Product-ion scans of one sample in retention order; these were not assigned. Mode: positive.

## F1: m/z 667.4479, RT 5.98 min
161.095 7
252.178 7
297.063 8
312.288 8
313.057 7
323.305 11
335.226 8
336.252 10
340.153 7
341.205 7
351.202 7
352.210 100
353.212 32
354.209 24
354.236 7
359.221 10
360.046 8
366.868 9
374.184 9
379.087 8
389.232 10
393.980 9
410.122 8
443.252 9
471.076 9
485.303 7
496.051 8
501.294 7
513.148 9
540.046 8
600.234 9
613.372 7
622.022 17
623.024 9
631.421 12
656.273 9

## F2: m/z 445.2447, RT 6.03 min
84.041 19
97.070 23
98.038 15
108.089 17
119.053 19
121.070 21
123.119 20
129.056 20
131.005 22
133.065 100
135.082 31
138.090 47
145.099 15
153.034 19
159.070 20
167.038 17
171.999 16
181.052 18
212.089 15
213.069 16
216.091 17
247.065 18
257.130 14
260.088 21
260.145 17
271.029 20
277.100 22
279.119 24
297.135 15
309.001 19
312.168 18
317.173 25
333.172 16
335.191 27
353.197 28
398.868 20

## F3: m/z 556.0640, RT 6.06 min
81.072 15
104.881 13
149.033 11
150.027 12
159.066 11
177.062 11
211.094 11
231.037 12
241.059 15
261.168 11
268.167 48
269.177 21
270.185 55
283.152 12
286.181 100
289.012 13
297.125 11
304.094 14
313.275 13
314.078 12
318.309 11
319.079 21
345.090 12
346.051 12
348.964 13
351.087 17
355.219 12
361.086 17
363.098 12
374.049 21
379.090 11
409.141 11
421.104 63
421.169 11
480.175 13
481.011 15

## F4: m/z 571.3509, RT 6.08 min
108.010 4
120.079 4
128.896 2
141.097 3
141.125 2
144.826 3
154.889 3
162.060 5
166.109 2
172.090 3
197.074 3
206.019 3
221.096 3
226.000 3
241.915 3
248.997 3
260.166 3
267.070 3
270.188 12
280.279 3
286.180 100
286.264 2
286.918 3
287.184 22
288.183 4
337.235 3
339.999 3
343.073 3
344.183 3
360.042 3
374.048 3
392.305 3
437.190 10
438.194 4
441.914 3
511.128 4

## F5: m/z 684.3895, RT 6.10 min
268.169 15
269.174 3
270.186 100
271.189 24
272.193 4
437.193 4

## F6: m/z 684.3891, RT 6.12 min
202.109 2
267.114 3
268.169 20
269.171 4
270.042 2
270.185 100
271.188 18
272.191 3
299.309 2
301.079 2
329.139 4
437.191 4
438.193 4
439.211 2

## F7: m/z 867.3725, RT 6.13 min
119.086 6
160.078 6
164.923 9
209.072 7
253.861 6
259.113 7
314.068 9
376.043 7
437.192 16
437.238 7
438.199 13
453.167 100
453.460 6
454.035 6
454.173 35
454.252 6
455.033 9
455.169 12
456.029 6
456.164 6
456.220 6
512.154 6
541.133 8
555.113 7
560.065 6
566.959 6
580.045 6
594.090 6
599.022 7
603.532 8
605.560 8
631.568 8
712.435 6
757.378 6
775.898 6
855.157 6

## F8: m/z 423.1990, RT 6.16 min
109.067 9
110.072 10
112.990 8
135.084 10
139.926 7
144.998 8
155.070 9
170.065 9
174.939 8
181.965 8
184.959 7
191.975 12
192.954 8
203.108 10
215.128 8
257.191 8
264.937 8
272.336 8
280.979 8
286.988 8
287.010 9
289.008 26
298.212 8
299.995 8
304.011 8
307.022 27
308.020 20
321.001 41
322.996 9
332.987 9
333.985 13
339.237 9
349.990 8
377.127 9
420.150 8
423.199 100

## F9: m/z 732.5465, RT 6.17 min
116.083 13
117.093 47
118.062 12
131.001 14
157.121 13
175.132 74
184.072 42
196.148 12
231.157 13
233.177 42
234.183 12
240.088 14
240.899 17
251.182 12
263.035 13
299.312 12
318.303 17
323.322 12
325.083 12
351.073 14
362.290 14
401.035 14
437.190 100
438.201 12
444.086 14
463.124 12
483.911 13
568.962 14
593.140 13
594.147 16
600.020 12
609.116 12
613.529 12
625.891 14
635.731 14
732.557 24

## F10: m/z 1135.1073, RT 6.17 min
140.076 6
203.077 6
225.059 7
226.081 5
235.127 6
248.060 5
271.265 5
295.070 6
296.069 5
300.258 5
304.149 5
438.182 5
443.087 5
444.091 7
467.020 5
493.067 5
504.369 6
521.032 5
548.038 8
548.784 5
559.806 6
560.053 7
562.031 6
578.049 87
579.050 28
580.046 100
581.046 16
582.040 16
632.027 6
709.111 6
762.117 5
805.122 5
828.242 6
968.984 5
1065.685 5
1083.376 5

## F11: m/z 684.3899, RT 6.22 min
157.133 5
162.060 4
184.078 6
213.063 4
269.950 4
270.184 100
271.186 19
271.739 4
272.198 60
272.245 7
273.205 8
294.182 5
296.912 4
320.081 6
326.985 4
331.190 5
361.972 6
371.182 5
375.946 5
383.157 5
385.113 6
393.175 5
404.237 5
411.276 6
439.185 4
442.114 5
449.194 5
461.034 4
475.949 5
513.062 4
555.121 4
574.928 4
575.047 6
592.936 5
622.054 5
655.570 4

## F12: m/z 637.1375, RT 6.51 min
104.111 17
120.860 16
147.083 13
175.063 34
179.034 13
194.906 13
200.997 13
203.108 13
213.067 44
240.967 13
242.184 14
260.165 85
262.166 15
276.932 47
276.973 16
278.920 13
289.006 23
289.181 13
290.112 13
294.942 26
295.947 18
319.012 16
320.997 32
333.989 18
334.058 13
337.726 16
457.991 13
459.103 26
460.106 18
465.016 16
521.363 13
535.215 16
536.087 100
537.089 45
538.086 22
637.137 19

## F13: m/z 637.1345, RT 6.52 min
175.062 19
184.087 8
185.076 7
213.066 23
259.753 8
260.165 60
261.168 21
276.933 9
289.013 17
294.941 19
295.995 8
296.936 11
303.990 7
307.023 22
313.303 7
320.999 12
325.284 8
333.989 21
334.991 7
338.179 9
379.993 8
459.097 17
471.144 8
488.135 7
490.120 10
492.108 13
493.115 14
508.480 8
534.086 15
536.088 100
537.092 30
538.087 19
539.082 11
559.153 9
560.156 8
637.140 11

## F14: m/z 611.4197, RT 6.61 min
123.115 12
130.999 14
184.036 14
216.086 12
221.129 12
228.145 10
232.096 10
264.268 10
282.279 22
283.287 12
283.986 13
284.207 11
285.841 14
286.214 15
288.199 12
294.281 13
296.203 33
297.996 10
298.216 58
299.167 10
313.233 12
314.211 100
314.244 11
314.275 11
315.213 27
316.218 22
325.338 12
337.113 12
351.337 19
356.104 11
396.993 15
405.197 11
414.995 12
425.009 10
437.221 13
510.252 11

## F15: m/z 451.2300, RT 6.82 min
119.088 10
131.003 10
132.079 6
133.061 6
135.084 7
173.133 7
175.018 6
177.017 9
184.093 6
190.049 7
193.018 8
216.129 6
226.078 7
236.089 7
246.993 7
248.088 6
254.111 8
255.142 6
259.068 6
260.109 5
282.290 7
289.219 8
294.800 7
313.273 15
314.075 7
322.172 7
330.005 6
338.304 6
364.313 5
371.317 5
376.159 6
383.179 6
422.063 6
432.351 7
448.289 7
451.228 100

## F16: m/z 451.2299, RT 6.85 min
100.076 7
106.073 5
117.132 6
123.117 10
129.137 6
139.017 5
157.799 5
163.112 5
173.067 6
173.101 5
173.826 5
175.013 6
179.062 5
188.065 8
199.088 6
211.084 7
219.047 8
227.155 8
241.028 5
266.973 6
280.263 6
281.165 5
297.296 8
309.113 5
324.220 6
338.274 8
345.955 5
348.114 7
371.155 5
393.207 6
402.297 5
417.274 6
418.945 5
422.332 5
436.286 7
451.229 100

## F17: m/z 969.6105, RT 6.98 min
245.054 8
257.108 6
319.267 7
327.334 6
359.275 10
360.282 9
413.139 7
419.018 7
430.184 10
440.999 10
457.345 9
464.446 8
469.463 6
504.253 6
539.275 9
558.264 8
560.069 6
583.276 7
599.236 11
606.332 10
614.460 9
616.210 7
658.286 9
673.377 100
673.505 7
674.264 9
674.380 62
675.378 21
695.346 7
707.106 8
749.357 8
793.348 7
819.130 6
831.964 12
907.524 7
967.166 7

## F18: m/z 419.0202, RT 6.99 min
106.067 14
111.009 26
120.051 10
130.031 10
136.976 9
139.912 9
146.089 9
147.974 14
149.969 13
161.954 24
162.055 100
167.030 9
174.054 67
175.056 11
187.982 10
199.971 10
210.993 8
215.958 16
228.208 9
230.961 9
245.929 8
245.972 57
246.980 13
247.969 44
257.974 20
259.969 20
275.010 9
285.116 8
289.011 20
291.037 8
307.016 11
307.982 8
319.012 11
320.998 52
330.033 10
333.984 19

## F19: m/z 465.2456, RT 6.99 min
100.991 5
111.048 4
121.103 4
126.886 4
129.058 5
133.102 5
135.114 4
147.117 4
171.067 6
184.109 4
198.141 4
211.094 4
211.118 5
227.092 4
247.969 4
248.097 4
249.063 4
258.087 5
260.167 5
296.289 4
318.186 4
319.223 4
322.158 4
323.158 4
327.289 5
331.067 5
336.198 5
341.187 4
353.210 5
364.101 4
378.355 4
421.112 4
426.333 5
432.388 4
453.743 4
465.246 100

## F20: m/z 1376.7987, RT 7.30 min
129.058 5
171.153 4
180.149 5
189.151 4
190.156 4
191.155 7
239.088 6
293.126 5
307.187 4
364.218 4
385.290 6
385.336 4
386.299 5
387.305 7
421.238 4
553.361 4
561.707 5
577.514 4
584.447 5
628.972 4
662.091 5
694.423 8
698.090 6
699.215 4
699.393 100
699.562 4
699.841 4
700.394 54
701.399 20
702.397 4
703.566 5
721.370 6
827.046 4
833.604 5
840.517 5
849.630 4

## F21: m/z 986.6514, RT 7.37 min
129.056 3
142.021 3
155.009 3
162.058 3
171.135 3
216.063 8
271.979 4
285.089 3
292.708 3
310.311 5
323.923 3
324.095 3
341.305 55
342.311 18
378.069 3
421.268 6
422.276 5
444.697 4
457.209 3
458.681 3
464.228 4
464.312 28
465.308 11
465.374 3
480.219 3
480.262 3
482.323 100
483.013 3
483.326 44
483.452 3
484.328 6
485.331 4
511.038 3
552.296 4
578.513 3
848.518 3

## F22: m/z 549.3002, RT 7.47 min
54.925 7
85.100 10
104.993 8
134.061 8
136.045 9
147.006 12
149.018 8
155.018 8
201.065 9
205.079 7
215.104 8
217.995 9
233.114 11
240.125 8
243.160 12
275.119 8
275.145 9
280.147 7
289.946 8
303.994 7
310.308 7
317.048 8
319.226 12
320.227 9
329.225 9
338.410 9
339.142 8
350.243 7
378.719 8
379.169 100
380.170 38
389.287 7
393.247 7
416.256 9
545.957 9
546.435 7

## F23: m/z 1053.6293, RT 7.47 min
211.087 4
216.118 6
224.089 6
274.065 4
300.052 4
379.172 12
381.758 6
395.284 5
418.177 6
492.040 5
495.343 5
526.286 5
527.319 5
545.300 5
545.404 6
546.310 4
546.353 10
546.401 5
549.299 100
550.305 24
551.318 12
551.559 5
552.311 4
553.362 5
554.340 5
561.286 6
563.297 5
575.496 7
604.533 4
629.467 5
753.578 5
755.027 4
756.120 4
901.547 4
1018.206 5
1053.637 5

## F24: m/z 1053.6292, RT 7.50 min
184.106 7
211.095 7
224.095 7
255.278 8
341.199 6
357.197 7
371.095 8
379.170 12
380.171 8
381.176 8
417.965 6
469.029 6
523.330 6
527.311 10
543.331 7
544.300 7
545.293 8
546.344 8
549.302 100
550.302 29
550.401 9
551.313 10
551.395 9
552.305 8
552.479 6
563.291 7
570.937 8
604.254 6
700.383 7
753.575 7
756.550 14
756.995 6
760.208 6
767.471 8
963.306 8
1051.702 7

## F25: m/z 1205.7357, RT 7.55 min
149.077 13
171.136 11
189.155 10
199.170 10
217.180 19
247.262 10
257.098 10
276.115 10
293.123 18
294.135 15
310.152 10
321.973 10
341.305 10
373.288 9
459.239 9
468.383 10
525.051 12
527.325 24
527.387 12
528.323 17
529.346 12
533.364 11
701.094 10
701.406 100
701.482 13
701.529 11
702.411 56
703.418 24
704.432 10
706.066 11
723.920 12
724.358 9
725.504 10
799.430 11
847.448 9
922.190 10

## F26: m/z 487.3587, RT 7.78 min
132.079 13
145.099 10
174.054 9
177.001 7
190.950 9
195.139 12
202.120 13
209.043 10
209.126 10
209.147 8
213.060 9
227.101 13
251.131 11
260.177 12
275.109 12
284.924 11
301.251 9
311.192 11
319.125 11
332.356 7
333.020 10
337.204 9
338.388 14
352.101 8
368.228 11
371.251 11
391.144 12
399.333 15
425.308 7
430.324 6
444.345 6
474.274 7
477.131 7
480.515 9
484.405 6
487.360 100

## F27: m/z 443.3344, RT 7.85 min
85.067 10
102.096 10
107.087 9
113.981 9
121.100 6
124.083 8
161.065 7
166.048 7
166.832 10
168.021 11
173.790 8
179.143 6
203.051 7
206.089 8
209.070 9
239.845 8
253.047 7
259.975 7
266.055 9
268.958 10
282.190 13
283.263 24
284.247 7
285.265 10
286.177 9
313.124 9
340.320 8
340.901 7
341.333 18
344.216 11
363.399 7
369.243 7
424.329 8
440.409 7
441.296 7
443.333 100

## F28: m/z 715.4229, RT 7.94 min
95.087 6
109.108 7
124.997 6
125.070 5
125.097 5
125.139 5
135.119 7
137.130 5
153.127 5
165.168 6
184.076 15
195.133 5
195.172 5
219.176 5
239.238 6
265.253 10
269.144 5
282.284 8
286.180 5
301.214 5
302.225 5
308.294 5
311.249 8
339.295 7
359.254 5
361.242 5
364.286 5
423.306 10
454.035 5
475.148 5
575.499 18
577.518 100
577.610 8
578.517 24
712.518 6
715.432 8

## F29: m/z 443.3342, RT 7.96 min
99.120 7
115.040 6
120.912 6
123.077 6
128.970 6
138.077 6
145.091 5
152.077 7
157.099 7
159.086 7
168.005 5
168.028 5
168.083 5
170.096 6
183.026 4
189.042 6
198.995 6
201.087 7
203.990 6
209.089 6
237.113 6
260.125 5
261.268 5
263.212 5
283.155 5
285.279 5
311.294 5
340.321 6
353.203 10
383.243 5
398.312 5
416.191 5
416.292 4
427.368 5
441.396 5
443.333 100

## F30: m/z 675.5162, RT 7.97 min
87.044 16
102.064 18
133.084 14
149.069 13
161.126 16
184.081 29
247.218 12
252.219 12
256.063 29
256.108 12
267.252 18
268.062 49
269.061 14
289.682 14
296.177 14
318.973 15
319.219 18
319.243 16
321.239 100
360.925 14
369.346 14
377.266 60
378.265 18
388.244 16
401.269 30
404.079 32
406.078 12
412.307 17
477.192 15
505.226 14
537.162 13
539.505 13
577.515 13
589.688 14
672.629 12
673.572 12

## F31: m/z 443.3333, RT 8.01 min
46.002 9
81.045 11
84.080 14
86.104 8
93.072 9
121.103 11
125.059 10
128.103 8
131.051 8
139.116 13
148.044 12
151.144 7
163.107 9
164.991 11
175.026 7
204.015 8
212.043 9
212.089 8
229.071 6
235.088 10
237.220 7
248.094 9
268.261 7
313.089 10
315.206 7
316.026 9
320.198 8
331.136 8
332.291 7
336.992 12
340.351 6
370.868 8
377.254 7
385.355 7
424.320 7
443.332 100

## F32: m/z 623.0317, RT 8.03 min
106.071 7
184.074 7
245.935 7
247.994 7
248.980 9
265.918 12
289.941 7
290.924 9
292.963 7
309.945 7
311.943 7
329.962 11
331.948 7
351.959 14
353.943 10
354.961 8
373.971 9
393.973 33
401.268 10
413.974 18
415.972 17
434.988 8
455.985 19
457.984 9
475.993 16
477.987 43
478.977 9
495.998 8
540.005 86
540.089 7
541.016 9
558.018 22
610.971 7
616.329 7
621.259 7
623.034 100

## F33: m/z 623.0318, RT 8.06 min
103.006 9
174.060 9
246.990 10
264.269 17
299.305 13
308.947 9
311.945 9
331.954 14
333.945 14
351.957 20
353.966 15
354.025 9
370.957 9
373.954 10
390.838 9
393.978 20
396.945 12
408.497 10
413.974 13
415.974 33
435.998 9
455.987 12
456.041 16
475.996 22
477.992 38
478.984 9
519.961 12
540.007 86
540.157 12
540.550 9
541.007 20
558.021 38
559.009 10
618.211 9
621.496 12
623.033 100

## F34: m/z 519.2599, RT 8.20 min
116.958 4
125.019 2
148.076 3
153.064 3
163.013 3
165.050 3
227.065 2
237.104 4
240.110 3
244.103 3
249.854 3
251.047 5
253.091 4
264.892 3
288.172 3
307.110 6
308.118 4
310.372 3
315.160 3
317.257 3
336.034 2
336.183 3
357.707 4
363.171 13
363.244 3
364.175 8
392.750 3
409.892 3
419.213 3
460.142 3
463.188 3
467.338 3
490.246 3
517.249 2
517.361 3
519.260 100

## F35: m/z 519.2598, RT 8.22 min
142.074 5
144.071 3
149.098 4
186.132 4
195.086 3
202.103 6
207.128 4
209.155 3
211.089 4
213.115 4
230.116 4
251.047 7
252.052 3
264.265 4
296.259 4
307.108 5
308.111 4
308.163 4
327.215 3
335.392 3
363.127 3
363.172 17
364.174 10
398.340 4
400.350 4
402.242 4
419.232 6
420.398 4
423.146 4
453.307 4
459.089 4
476.306 3
483.714 4
491.303 3
517.346 4
519.259 100

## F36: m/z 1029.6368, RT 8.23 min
86.095 6
184.074 14
216.100 5
217.174 8
243.029 5
277.156 6
313.293 7
335.305 5
368.144 7
379.172 6
433.948 7
478.286 5
494.337 7
497.282 9
519.266 5
520.296 5
531.309 5
555.163 7
555.349 100
556.352 30
557.352 24
557.399 6
577.142 7
578.384 7
585.885 5
595.344 6
613.243 6
666.507 5
691.426 6
780.539 5
780.811 6
782.528 6
782.573 5
783.580 9
807.548 5
994.000 5

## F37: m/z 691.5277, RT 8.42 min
87.047 10
95.086 8
173.010 9
184.071 16
201.087 8
212.101 8
239.232 15
240.131 10
264.266 8
313.271 24
314.170 9
353.264 11
353.790 8
358.754 9
360.236 8
362.266 49
363.274 11
365.264 8
369.349 9
379.277 10
379.311 10
433.286 9
435.287 9
440.223 9
450.434 8
453.306 9
464.236 9
549.486 11
550.490 14
551.495 10
552.508 12
552.544 9
555.257 8
673.447 9
689.417 9
691.531 100

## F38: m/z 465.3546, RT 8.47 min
81.069 14
96.092 15
102.090 12
122.105 16
132.102 12
151.049 11
163.146 13
177.041 10
188.079 9
198.083 9
199.091 11
204.064 15
217.063 10
226.111 13
227.083 25
234.972 9
237.223 10
274.206 11
282.227 10
311.294 33
312.295 9
313.255 12
322.351 11
324.249 11
353.225 9
368.353 35
369.347 12
373.227 11
382.295 10
390.143 9
395.375 11
405.330 10
419.189 12
428.351 10
462.381 11
465.358 100

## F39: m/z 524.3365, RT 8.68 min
60.989 6
78.072 6
82.941 6
109.100 6
115.087 8
140.069 6
153.052 5
189.168 6
210.117 7
212.092 6
222.992 5
228.289 7
230.119 6
245.020 7
254.146 5
254.282 7
270.185 12
287.905 5
287.996 6
288.195 100
289.200 14
290.198 8
305.315 5
308.219 6
313.272 5
313.768 5
317.133 5
332.088 6
341.191 5
381.327 10
424.190 6
507.289 5
507.979 5
521.399 6
522.375 8
522.589 8

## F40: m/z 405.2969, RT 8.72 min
103.055 100
121.065 51
126.052 43
135.124 33
136.122 40
138.095 46
163.003 35
165.160 45
171.135 40
182.081 45
184.073 55
190.124 36
199.147 40
210.123 43
216.153 33
242.243 54
248.123 45
254.089 32
262.182 41
264.087 37
265.271 36
282.280 40
284.271 44
285.123 49
292.297 39
295.244 41
303.273 56
306.278 36
323.044 39
325.062 43
334.302 37
368.392 39
377.174 53
385.344 47
387.345 41
405.300 38

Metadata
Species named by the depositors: Homo sapiens
MS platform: maXis
Study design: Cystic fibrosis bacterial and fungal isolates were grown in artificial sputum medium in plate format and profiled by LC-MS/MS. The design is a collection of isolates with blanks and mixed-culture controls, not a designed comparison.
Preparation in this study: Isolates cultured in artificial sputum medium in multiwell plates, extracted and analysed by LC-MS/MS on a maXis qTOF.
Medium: artificial sputum medium
Material: culture
Data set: CF Strains ASM Media
Keywords: Cystic Fibrosis, isolates, pathogen
